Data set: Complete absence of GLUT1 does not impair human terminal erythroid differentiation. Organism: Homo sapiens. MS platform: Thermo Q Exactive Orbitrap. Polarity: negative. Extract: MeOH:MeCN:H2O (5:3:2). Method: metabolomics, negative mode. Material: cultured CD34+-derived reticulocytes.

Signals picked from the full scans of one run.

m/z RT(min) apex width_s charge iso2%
626.771 0.76 3.8e3 4 - -
304.927 0.77 2.9e4 7 - -
318.943 0.77 2.4e4 7 - -
286.938 0.77 2.1e4 8 - -
538.821 0.77 1.9e4 6 - -
354.925 0.77 1.3e4 6 - -
138.018 0.77 1.3e4 60 - -
336.875 0.77 1.2e4 8 - -
590.835 0.77 7.3e3 5 - -
294.898 0.77 7.1e3 5 - -
254.926 0.77 6.3e3 6 - -
346.916 0.77 5.5e3 13 - -
594.788 0.77 5.2e3 5 - -
157.985 0.77 4.8e3 6 - -
420.836 0.77 4.2e3 5 - -
220.965 0.78 4.9e4 7 - -
320.901 0.78 2.6e4 7 - -
288.953 0.78 2.5e4 6 - -
470.834 0.78 2.0e4 6 - -
334.917 0.78 1.9e4 8 - -
454.860 0.78 1.8e4 5 - -
384.915 0.78 1.7e4 6 - -
400.888 0.78 1.6e4 8 - -
468.876 0.78 1.6e4 7 - -
114.979 0.78 1.5e4 16 - -
552.837 0.78 1.4e4 8 - -
554.795 0.78 1.4e4 6 - -
568.811 0.78 1.3e4 5 - -
522.847 0.78 1.3e4 5 - -
636.798 0.78 1.2e4 6 - -
300.953 0.78 1.1e4 11 - -
388.888 0.78 1.1e4 7 - -
350.891 0.78 1.1e4 8 - -
386.930 0.78 1.1e4 6 - -
500.824 0.78 1.0e4 6 - -
182.967 0.78 9.7e3 12 - -
452.902 0.78 9.3e3 5 - -
620.824 0.78 9.1e3 6 - -
438.886 0.78 9.0e3 5 - -
426.865 0.78 8.8e3 7 - -
540.818 0.78 8.8e3 5 - -
270.900 0.78 8.6e3 10 - -
578.814 0.78 8.6e3 4 - -
486.866 0.78 8.5e3 6 - -
343.035 0.78 6.9e3 12 - -
456.875 0.78 6.8e3 4 - -
638.757 0.78 6.7e3 5 - -
520.889 0.78 6.7e3 5 - -
472.849 0.78 6.7e3 4 - -
692.767 0.78 6.3e3 4 - -
676.792 0.78 6.2e3 4 - -
556.792 0.78 6.1e3 5 - -
596.782 0.78 5.8e3 4 - -
562.840 0.78 5.7e3 4 - -
488.823 0.78 5.0e3 4 - -
434.852 0.78 5.0e3 6 - -
544.767 0.78 4.8e3 3 - -
646.802 0.78 4.8e3 3 - -
408.850 0.78 4.7e3 4 - -
662.776 0.78 4.2e3 3 - -
474.821 0.78 4.2e3 4 - -
660.818 0.78 4.1e3 3 - -
354.862 0.78 3.8e3 4 - -
236.939 0.79 4.4e4 7 - -
302.911 0.79 4.0e4 8 - -
152.977 0.79 3.3e4 11 - -
370.899 0.79 2.3e4 6 - -
316.927 0.79 2.3e4 10 - -
252.913 0.79 1.9e4 9 - -
232.965 0.79 1.5e4 18 - -
484.850 0.79 1.3e4 8 - -
402.904 0.79 1.3e4 7 - -
418.878 0.79 1.2e4 6 - -
486.808 0.79 1.2e4 7 - -
368.940 0.79 1.1e4 7 - -
208.921 0.79 1.0e4 10 - -
404.862 0.79 1.0e4 6 - -
570.768 0.79 9.4e3 4 - -
372.914 0.79 8.9e3 6 - -
622.783 0.79 8.5e3 5 - -
470.891 0.79 8.1e3 6 - -
226.910 0.79 8.0e3 7 - -
510.826 0.79 8.0e3 5 - -
494.852 0.79 7.7e3 5 - -
624.779 0.79 6.4e3 4 - -
608.805 0.79 6.4e3 5 - -
524.843 0.79 6.2e3 5 - -
592.830 0.79 6.0e3 5 - -
276.908 0.79 6.0e3 5 - -
268.887 0.79 5.7e3 6 - -
310.872 0.79 5.7e3 6 - -
512.818 0.79 5.2e3 4 - -
444.832 0.79 5.2e3 6 - -
360.869 0.79 4.9e3 6 - -
612.756 0.79 4.5e3 3 - -
592.772 0.79 4.5e3 6 - -
242.884 0.79 4.2e3 7 - -
502.781 0.79 4.0e3 3 - -
194.103 0.79 4.0e3 3 - -
278.924 0.79 3.8e3 3 - -
180.066 0.79 3.5e4 4 - -
386.873 0.79 2.2e4 7 - -
334.859 0.79 2.0e4 9 - -
332.901 0.79 1.8e4 12 - -
402.847 0.79 1.5e4 7 - -
138.055 0.79 1.4e4 5 - -
129.974 0.79 1.4e4 9 - -
258.942 0.79 1.1e4 10 - -
416.862 0.79 9.5e3 9 - -
292.882 0.79 9.3e3 7 - -
210.936 0.79 8.6e3 7 - -
248.054 0.79 7.3e3 3 - -
376.843 0.79 7.2e3 5 - -
472.831 0.79 6.7e3 6 - -
426.022 0.79 6.1e3 19 - -
327.061 0.79 6.1e3 9 - -
388.868 0.79 5.8e3 10 - -
172.985 0.79 5.8e3 12 - -
460.805 0.79 5.6e3 6 - -
458.813 0.79 4.8e3 8 - -
411.022 0.79 4.6e3 5 - -
476.779 0.79 4.2e3 4 - -
130.962 0.79 3.9e3 4 - -
576.855 0.79 3.1e3 2 - -
218.949 0.80 4.9e4 10 - -
318.885 0.80 3.9e4 9 - -
128.979 0.80 1.2e4 10 - -
348.875 0.80 9.8e3 12 - -
442.839 0.80 9.5e3 7 - -
456.856 0.80 8.1e3 7 - -
418.821 0.80 6.1e3 8 - -
526.800 0.80 5.9e3 6 - -
286.874 0.80 5.6e3 9 - -
528.793 0.80 5.2e3 6 - -
145.949 0.80 5.1e3 8 - -
356.920 0.80 4.6e3 13 - -
326.930 0.80 4.6e3 7 - -
408.876 0.80 4.0e3 6 - -
342.904 0.81 8.2e3 8 - -
508.868 0.81 5.1e3 7 - -
524.784 0.81 3.5e3 7 - -
358.878 0.82 1.1e4 8 - -
308.856 0.82 9.2e3 8 - -
374.852 0.82 9.0e3 7 - -
367.105 0.82 8.1e3 9 - -
123.979 0.82 6.8e3 20 - -
372.894 0.82 6.4e3 10 - -
440.881 0.82 6.1e3 6 - -
336.857 0.82 5.4e3 8 - -
142.995 0.82 5.1e3 8 - -
348.849 0.82 4.3e3 3 - -
248.913 0.82 3.5e3 7 - -
82.039 0.82 2.9e3 8 - -
332.875 0.82 2.6e3 3 - -
144.953 0.83 1.9e4 13 - -
266.872 0.83 9.8e3 11 - -
311.024 0.83 7.5e3 13 - -
320.882 0.83 6.2e3 10 - -
440.823 0.83 6.0e3 9 - -
264.887 0.83 5.6e3 10 - -
424.850 0.83 5.3e3 8 - -
322.872 0.83 4.4e3 8 - -
454.839 0.83 4.3e3 11 - -
272.958 0.83 4.2e3 17 - -
438.865 0.83 3.9e3 9 - -
350.833 0.83 3.8e3 6 - -
446.851 0.83 2.8e3 3 - -
522.826 0.83 2.7e3 6 - -
234.923 0.84 6.6e4 12 - -
252.896 0.84 6.2e3 8 - -
280.861 0.84 4.8e3 13 - -
182.909 0.84 4.7e3 17 - -
100.002 0.84 4.4e3 13 - -
310.853 0.84 4.3e3 7 - -
150.961 0.84 3.9e3 12 - -
76.957 0.84 3.5e3 16 - -
320.062 0.84 3.5e3 18 - -
224.900 0.84 3.4e3 13 - -
306.898 0.84 3.2e3 10 - -
155.001 0.84 2.3e3 4 - -
250.898 0.84 4.1e4 13 - -
259.073 0.84 2.6e4 16 - -
190.954 0.84 2.3e4 18 - -
290.890 0.84 1.9e4 13 - -
274.916 0.84 1.9e4 11 - -
168.951 0.84 1.5e4 14 - -
264.913 0.84 1.4e4 15 - -
224.895 0.84 1.1e4 13 - -
240.869 0.84 7.5e3 16 - -
166.050 0.84 4.6e3 7 - -
180.930 0.84 4.5e3 14 - -
508.811 0.84 4.0e3 9 - -
84.027 0.84 4.0e3 27 - -
186.938 0.84 3.8e3 15 - -
242.866 0.84 3.7e3 6 - -
142.050 0.84 2.8e3 4 - -
357.051 0.84 2.5e3 8 - -
480.816 0.84 2.5e3 5 - -
288.875 0.85 1.5e4 15 - -
356.862 0.85 1.1e4 11 - -
340.888 0.85 6.5e3 7 - -
346.833 0.85 3.5e3 10 - -
354.904 0.85 3.1e3 21 - -
372.836 0.86 8.1e3 10 - -
238.876 0.86 5.1e3 12 - -
226.892 0.86 4.8e3 11 - -
206.928 0.87 3.3e4 18 - -
275.047 0.87 2.1e4 12 - -
222.902 0.87 2.1e4 17 - -
272.901 0.87 1.1e4 16 - -
189.016 0.87 9.7e3 12 - -
108.901 0.87 8.6e3 16 - -
167.043 0.87 7.2e3 15 - -
370.878 0.87 4.7e3 14 - -
110.898 0.87 4.6e3 13 - -
396.855 0.87 4.0e3 7 - -
204.990 0.87 3.7e3 11 - -
456.797 0.87 3.6e3 6 - -
146.982 0.87 3.6e3 14 - -
338.989 0.87 3.6e3 10 - -
381.012 0.87 3.4e3 15 - -
296.835 0.87 3.3e3 10 - -
350.871 0.87 2.9e3 20 - -
202.912 0.87 2.6e3 7 - -
362.891 0.87 2.5e3 9 - -
254.885 0.87 2.5e3 14 - -
100.963 0.88 3.5e4 21 - -
248.939 0.88 2.4e4 16 - -
131.070 0.88 1.5e4 12 - -
306.864 0.88 1.0e4 11 - -
74.960 0.88 8.8e3 23 - -
288.932 0.88 8.2e3 15 - -
90.934 0.88 6.6e3 8 - -
158.969 0.88 6.2e3 23 - -
344.841 0.88 5.4e3 12 - -
386.852 0.88 4.8e3 11 - -
184.925 0.88 4.2e3 12 - -
312.893 0.88 4.2e3 19 - -
294.820 0.88 3.8e3 17 - -
362.807 0.88 3.0e3 5 - -
426.844 0.88 2.6e3 7 - -
322.838 0.88 2.5e3 3 - -
304.906 0.89 8.1e3 16 - -
134.924 0.89 7.0e3 16 - -
180.925 0.89 6.5e3 21 - -
129.016 0.89 3.6e3 21 - -
412.828 0.89 3.4e3 8 - -
290.873 0.89 3.2e3 5 - -
260.077 0.89 2.9e3 5 - -
239.077 0.89 2.8e3 19 - -
133.013 0.90 2.4e3 14 - -
280.843 0.90 3.5e3 23 - -
246.981 0.90 3.0e3 47 - -
102.961 0.90 2.9e3 16 - -
184.946 0.90 2.6e3 8 - -
99.044 0.90 2.3e3 4 - -
162.967 0.91 1.7e4 24 - -
156.894 0.91 8.5e3 56 - -
505.988 0.91 8.4e3 27 - -
328.867 0.91 7.4e3 14 - -
198.897 0.91 3.9e3 11 - -
388.810 0.91 3.1e3 10 - -
334.812 0.91 3.1e3 15 - -
203.032 0.91 2.8e3 8 - -
315.040 0.91 2.3e3 7 - -
398.792 0.91 2.3e3 5 - -
374.833 0.91 1.7e3 3 - -
117.927 0.92 2.4e4 9 - -
236.861 0.92 9.3e3 17 - -
304.849 0.92 9.3e3 17 - -
276.853 0.92 6.4e3 16 - -
262.955 0.92 5.8e3 24 - -
103.039 0.92 4.3e3 30 - -
318.864 0.92 4.3e3 15 - -
184.985 0.92 3.7e3 12 - -
326.909 0.92 3.1e3 26 - -
238.859 0.92 3.0e3 10 - -
161.944 0.92 2.6e3 9 - -
302.948 0.92 2.4e3 8 - -
402.826 0.92 2.1e3 6 - -
216.897 0.92 2.0e3 11 - -
134.942 0.93 4.1e3 16 - -
183.017 0.93 3.6e3 13 - -
278.929 0.93 3.0e3 14 - -
448.790 0.93 2.8e3 12 - -
184.048 0.93 2.5e3 48 - -
264.869 0.93 2.2e3 12 - -
112.039 0.93 2.1e3 3 - -
196.925 0.93 1.9e3 5 - -
278.903 0.94 2.2e3 7 - -
596.101 0.94 2.1e3 4 - -
244.906 0.95 1.2e4 33 - -
236.918 0.95 8.2e3 16 - -
196.899 0.95 7.8e3 19 - -
326.852 0.95 7.6e3 16 - -
161.893 0.95 6.8e3 48 - -
90.934 0.95 6.5e3 2 - -
158.892 0.95 5.9e3 47 - -
152.938 0.95 4.8e3 14 - -
366.844 0.95 3.9e3 19 - -
242.943 0.95 3.0e3 18 - -
150.001 0.95 2.7e3 14 - -
208.926 0.95 2.7e3 10 - -
182.930 0.95 2.4e3 19 - -
92.931 0.95 2.3e3 6 - -
139.974 0.95 2.3e3 5 - -
159.964 0.95 2.2e3 6 - -
108.044 0.95 2.1e3 6 - -
228.030 0.95 1.9e3 4 - -
238.089 0.95 1.6e3 5 - -
116.958 0.96 1.7e4 18 - -
162.892 0.96 1.4e4 51 - -
160.948 0.96 1.1e4 18 - -
212.874 0.96 5.5e3 17 - -
318.838 0.96 3.7e3 16 - -
302.864 0.96 2.5e3 14 - -
308.915 0.96 1.9e3 5 - -
803.106 0.96 1.8e3 4 - -
220.887 0.96 2.3e4 22 - -
220.944 0.96 1.2e4 25 - -
100.984 0.96 9.5e3 25 - -
166.935 0.96 7.7e3 21 - -
278.846 0.96 6.5e3 18 - -
164.894 0.96 5.8e3 50 - -
99.924 0.96 5.3e3 37 - -
122.966 0.96 4.4e3 16 - -
318.922 0.96 3.1e3 17 - -
114.055 0.96 2.9e3 9 - -
358.799 0.96 2.6e3 12 - -
176.935 0.96 2.3e3 25 - -
284.268 0.96 2.3e3 3 - -
384.810 0.96 2.2e3 4 - -
282.859 0.96 2.0e3 5 - -
134.972 0.97 6.0e3 11 - -
200.923 0.97 4.8e3 16 - -
95.984 0.97 3.5e3 15 - -
172.928 0.97 3.2e3 28 - -
276.823 0.97 3.0e3 7 - -
424.828 0.97 2.2e3 12 - -
198.905 0.97 2.2e3 14 - -
115.002 0.97 2.1e3 6 - -
342.825 0.98 6.3e3 13 - -
219.077 0.98 5.5e3 8 - -
222.885 0.98 3.8e3 17 - -
194.876 0.98 3.6e3 19 - -
135.920 0.98 3.0e3 16 - -
270.975 0.98 2.6e3 31 - -
286.916 0.99 6.6e3 23 - -
222.871 0.99 5.3e3 21 - -
382.818 0.99 3.8e3 15 - -
144.974 0.99 3.3e3 15 - -
410.870 0.99 2.4e3 10 - -
167.019 0.99 2.4e3 13 - -
123.007 0.99 1.9e3 4 - -
204.913 1.00 1.8e4 32 - -
178.933 1.00 1.4e4 33 - -
260.880 1.00 1.3e4 23 - -
160.892 1.00 9.7e3 49 - -
302.890 1.00 8.4e3 18 - -
138.940 1.00 6.9e3 16 - -
90.934 1.00 6.4e3 8 - -
198.040 1.00 6.0e3 12 - -
190.036 1.00 3.7e3 10 - -
254.875 1.00 3.5e3 15 - -
222.936 1.00 2.5e3 43 - -
306.847 1.00 2.2e3 4 - -
188.902 1.00 2.1e3 4 - -
162.959 1.01 1.2e4 49 - -
199.006 1.01 3.8e3 5 - -
166.974 1.01 3.7e3 22 - -
392.150 1.01 3.7e3 4 - -
241.108 1.01 3.5e3 7 - -
242.866 1.01 2.2e3 4 - -
216.928 1.01 1.8e3 3 - -
358.857 1.02 4.8e3 11 - -
181.071 1.02 1.6e3 7 - -
232.059 1.02 3.3e3 11 - -
260.849 1.03 2.8e3 30 - -
184.949 1.03 2.3e3 18 - -
162.939 1.03 2.2e3 10 - -
527.970 1.03 2.1e3 6 - -
266.929 1.03 1.8e3 4 - -
214.948 1.04 3.5e3 31 - -
196.925 1.04 2.5e3 4 - -
127.039 1.04 2.0e3 7 - -
178.941 1.05 8.4e3 21 - -
150.946 1.05 5.1e3 49 - -
118.950 1.05 4.2e3 21 - -
72.968 1.05 4.1e3 19 - -
261.026 1.05 2.0e3 6 - -
118.898 1.05 2.0e3 4 - -
159.964 1.05 1.9e3 10 - -
130.050 1.05 1.8e3 6 - -
114.933 1.06 1.6e4 25 - -
204.970 1.06 7.7e3 50 - -
134.972 1.06 6.7e3 6 - -
342.883 1.06 5.7e3 17 - -
228.931 1.06 5.0e3 22 - -
180.951 1.06 4.4e3 12 - -
310.878 1.06 3.8e3 16 - -
